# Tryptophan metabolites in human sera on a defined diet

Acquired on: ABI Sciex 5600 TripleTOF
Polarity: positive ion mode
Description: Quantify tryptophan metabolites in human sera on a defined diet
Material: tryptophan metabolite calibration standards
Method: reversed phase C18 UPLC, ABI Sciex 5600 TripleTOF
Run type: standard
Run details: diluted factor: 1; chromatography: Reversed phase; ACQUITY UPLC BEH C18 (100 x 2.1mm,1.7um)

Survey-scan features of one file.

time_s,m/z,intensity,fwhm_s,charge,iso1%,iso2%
138,239.266,2.1e2,23,-,-,-
138,130.098,2.1e2,30,-,-,-
138,355.152,2.1e2,11,-,-,-
138,158.134,2.0e2,23,-,-,-
138,293.888,2.0e2,16,-,-,-
138,126.067,2.0e2,97,-,-,-
138,113.117,2.0e2,25,-,-,-
138,273.924,1.9e2,16,-,-,-
138,141.998,1.8e2,51,-,-,-
138,213.948,1.7e2,37,-,-,-
138,151.128,1.7e2,23,-,-,-
138,149.965,1.5e2,16,-,-,-
138,148.056,1.5e2,14,-,-,-
138,211.131,1.5e2,16,-,-,-
138,221.179,1.5e2,48,-,-,-
138,139.977,1.4e2,53,-,-,-
138,155.124,1.4e2,32,-,-,-
138,95.980,1.3e2,39,-,-,-
138,104.080,1.3e2,85,-,-,-
138,217.186,1.3e2,28,-,-,-
138,143.006,1.2e2,21,-,-,-
138,161.982,1.2e2,18,-,-,-
138,151.092,1.1e2,18,-,-,-
138,188.112,1.1e2,37,-,-,-
138,207.197,1.1e2,14,-,-,-
138,119.098,1.0e2,48,-,-,-
138,107.059,9.9e1,48,-,-,-
138,177.075,9.9e1,39,-,-,-
138,105.966,9.9e1,85,-,-,-
138,105.079,6.7e1,51,-,-,-
138,150.091,6.4e1,30,-,-,-
140,99.053,1.7e2,46,-,-,-
140,93.078,7.4e1,108,-,-,-
140,56.945,6.8e1,76,-,-,-
140,53.942,5.5e1,53,-,-,-
143,87.931,5.1e1,74,-,-,-
145,166.105,9.9e1,62,-,-,-
147,85.948,2.3e2,37,-,-,-
147,143.048,2.2e2,25,-,-,-
147,137.075,2.2e2,32,-,-,-
147,102.963,1.9e2,37,-,-,-
147,154.982,1.9e2,14,-,-,-
147,121.113,1.8e2,32,-,-,-
147,86.104,1.7e2,37,-,-,-
147,184.905,1.6e2,41,-,-,-
147,122.073,1.6e2,18,-,-,-
147,226.288,1.5e2,41,-,-,-
147,153.143,1.4e2,23,-,-,-
147,185.209,1.2e2,21,-,-,-
147,229.243,1.1e2,39,-,-,-
147,88.083,9.8e1,53,-,-,-
147,102.064,8.7e1,39,-,-,-
147,142.102,8.6e1,67,-,-,-
150,242.284,8.4e1,34,-,-,-
150,223.968,7.3e1,21,-,-,-
150,125.107,3.7e1,18,-,-,-
152,358.245,2.4e2,16,-,-,-
152,224.097,1.7e2,14,-,-,-
152,214.923,1.4e2,14,-,-,-
152,265.898,1.4e2,16,-,-,-
152,143.950,1.2e2,39,-,-,-
152,253.937,1.1e2,23,-,-,-
152,173.981,1.1e2,46,-,-,-
152,223.195,9.5e1,21,-,-,-
152,327.124,8.3e1,16,-,-,-
152,170.116,8.2e1,21,-,-,-
152,120.092,8.0e1,55,-,-,-
152,133.114,6.7e1,14,-,-,-
152,128.119,6.3e1,14,-,-,-
154,170.100,8.9e1,60,-,-,-
154,56.053,8.5e1,51,-,-,-
154,122.093,6.1e1,39,-,-,-
154,72.086,5.5e1,80,-,-,-
157,385.359,2.3e2,18,-,-,-
157,381.327,2.3e2,7,-,-,-
157,181.953,2.1e2,46,-,-,-
157,209.964,1.8e2,23,-,-,-
157,369.360,1.7e2,14,-,-,-
157,148.110,1.4e2,28,-,-,-
157,201.031,1.3e2,46,-,-,-
157,114.065,1.1e2,18,-,-,-
157,211.169,1.1e2,41,-,-,-
157,189.887,1.0e2,14,-,-,-
157,187.000,8.6e1,21,-,-,-
157,123.091,8.0e1,18,-,-,-
157,172.153,7.7e1,18,-,-,-
159,195.142,2.1e2,18,-,-,-
159,125.978,2.0e2,34,-,-,-
159,129.066,1.6e2,21,-,-,-
159,176.033,5.4e1,21,-,-,-
159,100.121,4.5e1,21,-,-,-
161,367.345,2.2e2,21,-,-,-
161,200.113,1.5e2,18,-,-,-
161,132.978,1.5e2,18,-,-,-
161,156.083,1.1e2,110,-,-,-
161,137.978,1.0e2,41,-,-,-
161,91.512,1.0e2,32,-,-,-
161,127.970,9.1e1,9,-,-,-
161,133.040,7.7e1,14,-,-,-
161,186.132,7.3e1,51,-,-,-
161,157.113,7.3e1,18,-,-,-
161,130.020,7.1e1,16,-,-,-
161,82.020,6.7e1,113,-,-,-
163,113.045,1.2e2,74,-,-,-
163,144.079,7.8e1,28,-,-,-
163,118.974,4.1e1,21,-,-,-
168,253.984,1.2e2,46,-,-,-
168,202.131,1.0e2,74,-,-,-
170,125.119,4.7e1,16,-,-,-
173,218.953,2.4e2,9,-,-,-
173,138.994,1.3e2,32,-,-,-
173,189.887,9.6e1,21,-,-,-
173,263.892,8.6e1,23,-,-,-
173,213.914,8.0e1,9,-,-,-
173,175.058,6.8e1,25,-,-,-
175,176.997,1.4e2,25,-,-,-
175,181.117,9.0e1,25,-,-,-
175,158.484,7.6e1,14,-,-,-
175,113.144,3.9e1,9,-,-,-
177,127.973,1.4e2,9,-,-,-
177,128.079,1.1e2,18,-,-,-
177,206.012,6.7e1,39,-,-,-
177,114.066,5.6e1,18,-,-,-
177,237.941,5.2e1,21,-,-,-
180,199.191,1.1e2,16,-,-,-
180,132.115,9.5e1,12,-,-,-
182,186.007,8.8e1,14,-,-,-
182,223.194,5.6e1,23,-,-,-
184,141.084,2.2e2,14,-,-,-
184,130.171,2.2e2,9,-,-,-
184,355.117,1.7e2,16,-,-,-
184,278.943,1.7e2,23,-,-,-
184,185.112,1.6e2,30,-,-,-
184,237.965,1.5e2,34,-,-,-
184,260.968,1.4e2,16,-,-,-
184,138.069,1.4e2,16,-,-,-
184,214.921,1.4e2,41,-,-,-
184,184.118,1.3e2,21,-,-,-
184,445.177,1.3e2,16,-,-,-
184,239.265,1.3e2,41,-,-,-
184,279.194,1.3e2,18,-,-,-
184,181.000,1.2e2,7,-,-,-
184,243.994,1.1e2,32,-,-,-
184,213.945,1.1e2,16,-,-,-
184,200.096,1.1e2,48,-,-,-
184,217.183,1.1e2,46,-,-,-
184,327.122,1.1e2,18,-,-,-
184,223.090,1.1e2,18,-,-,-
184,174.132,8.6e1,34,-,-,-
184,148.992,8.6e1,18,-,-,-
184,183.124,8.5e1,16,-,-,-
184,163.015,8.0e1,16,-,-,-
184,211.133,7.7e1,16,-,-,-
184,145.048,6.7e1,21,-,-,-
184,170.117,6.2e1,28,-,-,-
184,86.947,6.1e1,34,-,-,-
184,127.160,5.7e1,18,-,-,-
186,131.131,1.2e2,14,-,-,-
186,169.115,9.5e1,32,-,-,-
186,105.079,4.6e1,21,-,-,-
186,56.015,4.1e1,14,-,-,-
186,150.092,3.8e1,16,-,-,-
186,238.961,3.5e1,14,-,-,-
189,133.942,2.1e2,25,-,-,-
189,235.196,1.9e2,60,-,-,-
189,203.075,1.9e2,25,-,-,-
189,95.057,1.9e2,12,-,-,-
189,171.099,1.8e2,25,-,-,-
189,195.973,1.7e2,23,-,-,-
189,139.052,1.5e2,25,-,-,-
189,270.312,1.5e2,32,-,-,-
189,102.022,1.5e2,18,-,-,-
189,209.143,1.4e2,16,-,-,-
189,230.918,1.4e2,39,-,-,-
189,170.137,1.4e2,18,-,-,-
189,103.965,1.3e2,21,-,-,-
189,184.983,1.1e2,37,-,-,-
189,74.944,1.1e2,18,-,-,-
189,105.965,1.1e2,14,-,-,-
189,206.970,1.1e2,21,-,-,-
189,131.942,9.6e1,55,-,-,-
189,230.130,9.5e1,44,-,-,-
189,178.139,8.4e1,23,-,-,-
189,176.950,8.3e1,11,-,-,-
189,81.944,7.5e1,124,-,-,-
189,158.097,7.2e1,18,-,-,-
189,150.143,6.4e1,37,-,-,-
189,188.958,5.7e1,14,-,-,-
189,226.984,4.7e1,23,-,-,-
189,104.958,4.3e1,21,-,-,-
191,70.997,1.3e2,16,-,-,-
191,187.979,8.2e1,48,-,-,-
191,85.001,8.0e1,21,-,-,-
191,83.066,5.8e1,18,-,-,-
193,215.997,2.2e2,16,-,-,-
193,155.987,1.8e2,11,-,-,-
193,154.104,1.6e2,21,-,-,-
193,129.966,1.4e2,14,-,-,-
193,197.984,1.3e2,30,-,-,-
193,125.112,8.8e1,23,-,-,-
193,77.947,7.5e1,25,-,-,-
193,111.127,6.9e1,51,-,-,-
193,102.063,6.6e1,28,-,-,-
193,73.070,5.6e1,37,-,-,-
196,237.895,5.9e1,32,-,-,-
198,172.880,8.3e1,21,-,-,-
203,355.118,1.7e2,18,-,-,-
203,234.117,1.3e2,44,-,-,-
203,464.497,1.2e2,16,-,-,-
203,253.209,1.2e2,37,-,-,-
203,336.172,1.1e2,21,-,-,-
203,127.973,1.0e2,11,-,-,-
203,166.102,9.6e1,16,-,-,-
203,162.989,9.4e1,18,-,-,-
203,251.195,8.1e1,28,-,-,-
203,242.284,8.0e1,14,-,-,-
203,327.116,7.1e1,23,-,-,-
203,181.143,6.4e1,23,-,-,-
203,167.099,5.3e1,16,-,-,-
203,205.180,4.3e1,16,-,-,-
205,219.924,9.1e1,32,-,-,-
207,115.097,2.1e2,14,-,-,-
207,157.101,2.1e2,39,-,-,-
207,211.129,1.7e2,16,-,-,-
207,209.965,1.6e2,25,-,-,-
207,202.128,1.5e2,14,-,-,-
207,242.917,1.3e2,18,-,-,-
207,392.337,1.0e2,12,-,-,-
207,213.946,1.0e2,21,-,-,-
207,199.193,7.4e1,28,-,-,-
207,209.116,7.4e1,21,-,-,-
207,120.091,7.4e1,21,-,-,-
207,143.122,6.9e1,16,-,-,-
209,165.084,8.3e1,25,-,-,-
209,144.080,6.9e1,21,-,-,-
209,134.084,6.5e1,21,-,-,-
209,148.993,4.6e1,16,-,-,-
212,167.124,1.7e2,12,-,-,-
212,355.109,1.7e2,14,-,-,-
212,235.973,1.6e2,12,-,-,-
212,227.167,1.1e2,21,-,-,-
212,147.059,1.0e2,28,-,-,-
212,213.949,9.8e1,28,-,-,-
212,121.077,9.1e1,57,-,-,-
212,293.891,8.3e1,53,-,-,-
212,384.353,8.1e1,11,-,-,-
212,130.021,6.8e1,46,-,-,-
212,125.108,6.0e1,37,-,-,-
212,201.144,5.3e1,18,-,-,-
212,71.054,4.4e1,23,-,-,-
214,90.515,2.2e2,23,-,-,-
214,191.957,1.9e2,64,-,-,-
214,181.104,1.0e2,21,-,-,-
214,107.059,7.0e1,18,-,-,-
214,142.100,5.3e1,25,-,-,-
214,189.146,5.1e1,16,-,-,-
214,179.089,5.1e1,9,-,-,-
214,127.088,5.0e1,14,-,-,-
216,214.921,1.6e2,9,-,-,-
216,193.939,1.5e2,23,-,-,-
216,150.042,1.5e2,9,-,-,-
216,158.171,1.4e2,87,-,-,-
216,140.978,1.4e2,21,-,-,-
216,124.053,1.3e2,18,-,-,-
216,229.243,1.1e2,14,-,-,-
216,101.069,1.1e2,41,-,-,-
216,133.043,1.1e2,30,-,-,-
216,144.079,9.6e1,30,-,-,-
216,107.096,8.7e1,25,-,-,-
216,141.081,8.0e1,21,-,-,-
216,197.145,7.1e1,14,-,-,-
216,185.210,6.9e1,37,-,-,-
219,75.049,7.1e1,21,-,-,-
219,170.115,6.6e1,16,-,-,-
221,172.881,6.3e1,18,-,-,-
221,176.110,5.1e1,32,-,-,-
221,81.040,3.8e1,32,-,-,-
223,79.006,9.6e1,103,-,-,-
223,253.982,8.3e1,21,-,-,-
223,151.127,7.5e1,46,-,-,-
223,185.142,6.8e1,23,-,-,-
223,109.039,5.9e1,64,-,-,-
226,284.244,2.1e2,7,-,-,-
226,245.911,2.1e2,18,-,-,-
226,278.944,2.1e2,16,-,-,-
226,218.893,2.0e2,37,-,-,-
226,187.980,2.0e2,11,-,-,-
226,271.296,1.9e2,25,-,-,-
226,144.116,1.7e2,71,-,-,-
226,279.191,1.6e2,7,-,-,-
226,108.972,1.5e2,9,-,-,-
226,201.031,1.4e2,41,-,-,-
226,177.075,1.2e2,18,-,-,-
226,139.974,1.2e2,32,-,-,-
226,161.981,1.1e2,37,-,-,-
226,255.263,1.1e2,32,-,-,-
226,190.127,9.3e1,18,-,-,-
226,189.886,9.3e1,115,-,-,-
226,168.120,8.8e1,37,-,-,-
226,160.113,8.6e1,28,-,-,-
226,175.134,7.8e1,11,-,-,-
226,185.947,6.9e1,21,-,-,-
226,145.051,6.6e1,23,-,-,-
226,135.129,6.4e1,21,-,-,-
226,95.058,5.8e1,16,-,-,-
226,159.130,4.3e1,28,-,-,-
228,72.086,6.5e1,34,-,-,-
228,244.913,5.5e1,14,-,-,-
228,70.070,4.0e1,16,-,-,-
230,109.074,6.0e1,14,-,-,-
232,187.080,1.1e2,21,-,-,-
232,165.080,7.3e1,21,-,-,-
232,113.070,6.5e1,32,-,-,-
232,87.051,6.4e1,67,-,-,-
232,199.015,5.3e1,16,-,-,-
232,132.016,5.1e1,14,-,-,-
232,84.087,3.7e1,21,-,-,-
235,127.984,2.2e2,16,-,-,-
235,121.041,1.5e2,11,-,-,-
235,116.983,1.4e2,67,-,-,-
235,113.117,1.3e2,18,-,-,-
235,253.211,1.3e2,30,-,-,-
235,199.129,1.2e2,28,-,-,-
235,132.977,1.2e2,71,-,-,-
235,135.939,1.0e2,39,-,-,-
235,163.014,1.0e2,11,-,-,-
235,108.054,1.0e2,69,-,-,-
235,105.079,6.5e1,32,-,-,-
235,186.005,6.1e1,48,-,-,-
237,206.115,6.0e1,25,-,-,-
239,68.999,1.1e2,41,-,-,-
242,383.341,1.6e2,16,-,-,-
242,279.193,1.4e2,14,-,-,-
242,219.923,9.8e1,23,-,-,-
242,213.946,9.5e1,60,-,-,-
242,257.278,9.1e1,21,-,-,-
242,210.960,8.2e1,25,-,-,-
242,336.169,5.9e1,32,-,-,-
244,221.179,1.4e2,23,-,-,-
244,185.110,1.4e2,34,-,-,-
244,112.086,1.3e2,39,-,-,-
244,186.130,1.3e2,14,-,-,-
244,180.127,1.2e2,16,-,-,-
244,373.147,1.1e2,18,-,-,-
244,196.935,1.1e2,62,-,-,-
244,96.669,1.0e2,53,-,-,-
244,147.966,9.6e1,76,-,-,-
244,223.196,8.8e1,23,-,-,-
244,225.937,7.7e1,37,-,-,-
244,348.935,6.1e1,18,-,-,-
244,267.019,5.8e1,41,-,-,-
246,258.128,1.4e2,41,-,-,-
246,253.984,1.0e2,21,-,-,-
246,184.979,9.2e1,14,-,-,-
246,185.946,6.5e1,14,-,-,-
246,165.110,6.2e1,39,-,-,-
246,141.106,5.5e1,21,-,-,-
249,260.917,2.1e2,16,-,-,-
249,100.084,2.0e2,12,-,-,-
249,167.090,1.5e2,21,-,-,-
249,259.132,1.5e2,18,-,-,-
249,227.168,1.4e2,14,-,-,-
249,153.143,1.4e2,14,-,-,-
249,144.973,1.4e2,34,-,-,-
249,290.896,1.3e2,16,-,-,-
249,163.130,1.3e2,21,-,-,-
249,154.983,1.2e2,48,-,-,-
249,105.966,1.1e2,16,-,-,-
249,215.148,1.1e2,46,-,-,-
249,253.941,1.0e2,18,-,-,-
249,139.089,7.3e1,34,-,-,-
249,199.193,7.0e1,23,-,-,-
249,105.081,6.7e1,11,-,-,-
249,237.943,6.3e1,28,-,-,-
251,139.978,8.8e1,64,-,-,-
251,71.054,5.4e1,16,-,-,-
251,86.948,5.4e1,34,-,-,-
251,87.931,4.6e1,34,-,-,-
253,140.083,2.4e2,21,-,-,-
253,179.128,2.4e2,21,-,-,-
253,175.133,2.2e2,25,-,-,-
253,220.136,2.2e2,21,-,-,-
253,181.951,2.2e2,18,-,-,-
253,197.933,2.2e2,28,-,-,-
253,235.198,2.2e2,21,-,-,-
253,246.891,2.1e2,44,-,-,-
253,122.976,2.1e2,37,-,-,-
253,217.029,2.1e2,28,-,-,-
253,101.949,2.1e2,18,-,-,-
253,133.943,2.0e2,23,-,-,-
253,104.965,2.0e2,23,-,-,-
253,163.093,2.0e2,25,-,-,-
253,184.905,1.9e2,34,-,-,-
253,99.958,1.9e2,32,-,-,-
253,85.948,1.8e2,14,-,-,-
253,381.328,1.7e2,41,-,-,-
253,169.103,1.7e2,28,-,-,-
253,202.130,1.6e2,14,-,-,-
253,355.116,1.6e2,14,-,-,-
253,111.054,1.5e2,44,-,-,-
